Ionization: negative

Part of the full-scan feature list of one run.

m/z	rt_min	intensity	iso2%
202.931	14.83	5.1e0	-
127.932	14.84	1.6e1	-
714.189	14.85	1.3e1	-
686.466	14.87	1.2e1	-
965.794	14.88	2.3e1	-
118.928	14.88	1.9e1	-
707.454	14.88	1.6e1	-
201.856	14.88	1.5e1	-
145.922	14.88	1.0e1	-
1133.811	14.88	6.1e0	-
681.440	14.91	4.6e1	-
299.790	14.91	1.1e1	-
655.410	14.92	1.1e1	-
742.474	14.93	2.1e1	-
117.926	14.94	5.0e1	-
125.930	14.94	4.4e1	-
741.459	14.94	3.8e1	-
202.855	14.94	1.0e1	-
201.859	14.95	2.0e1	-
134.896	14.96	4.5e1	-
710.474	14.98	2.4e1	-
102.934	14.98	2.3e1	-
127.928	14.98	1.0e1	-
713.181	14.98	2.3e1	-
123.903	14.98	1.2e1	-
325.184	14.99	3.6e1	-
145.927	14.99	1.5e1	-
685.482	15.01	4.1e1	-
113.930	15.02	2.8e1	-
112.984	15.02	2.7e1	-
743.495	15.02	2.3e1	-
184.868	15.02	1.6e1	-
682.436	15.04	2.7e1	-
197.861	15.04	1.2e1	-
276.792	15.05	1.7e1	-
135.900	15.05	1.1e1	-
136.896	15.06	2.0e1	-
714.187	15.07	1.0e1	-
741.466	15.08	4.6e1	-
118.928	15.08	2.5e1	-
325.189	15.09	3.3e1	-
214.860	15.09	1.0e1	-
837.464	15.09	3.0e1	-
965.780	15.09	2.7e1	-
682.449	15.09	2.6e1	-
979.773	15.09	1.9e1	-
112.986	15.10	3.8e1	-
145.924	15.10	2.0e1	-
184.866	15.11	2.0e1	-
197.865	15.11	1.8e1	-
136.891	15.11	1.7e1	-
299.771	15.11	1.6e1	-
127.933	15.11	1.4e1	-
183.859	15.12	1.5e1	-
283.784	15.12	1.5e1	-
713.515	15.12	1.2e1	-
707.473	15.13	3.0e1	-
217.857	15.13	2.0e1	-
274.793	15.14	4.4e1	-
390.698	15.14	1.4e1	-
167.867	15.15	1.1e1	-
710.476	15.15	3.4e1	-
134.894	15.16	3.8e1	-
465.320	15.16	2.5e1	-
713.180	15.16	2.2e1	-
142.946	15.16	9.7e0	-
837.459	15.17	3.1e1	-
742.471	15.18	3.1e1	-
711.505	15.19	3.0e1	-
486.287	15.20	1.5e1	-
125.931	15.20	5.8e1	-
390.708	15.21	1.6e1	-
184.861	15.22	1.9e1	-
965.771	15.23	3.3e1	-
325.186	15.23	3.3e1	-
641.409	15.23	2.3e1	-
686.476	15.23	2.0e1	-
222.852	15.23	9.4e0	-
708.486	15.24	1.8e1	-
682.448	15.25	2.6e1	-
176.862	15.25	2.4e1	-
465.329	15.25	2.1e1	-
142.939	15.25	1.8e1	-
485.279	15.26	3.5e1	-
272.790	15.26	2.6e1	-
141.923	15.26	1.3e1	-
184.868	15.26	2.3e1	-
1119.846	15.27	2.5e1	-
707.513	15.27	2.2e1	-
189.857	15.27	1.9e1	-
172.867	15.27	1.3e1	-
451.314	15.28	3.0e1	-
1019.434	15.28	1.1e1	-
1133.871	15.29	1.6e1	-
118.927	15.30	3.9e1	-
713.177	15.31	3.0e1	-
463.112	15.31	2.2e1	-
276.785	15.32	2.4e1	-
512.616	15.32	1.1e1	-
201.860	15.33	3.2e1	-
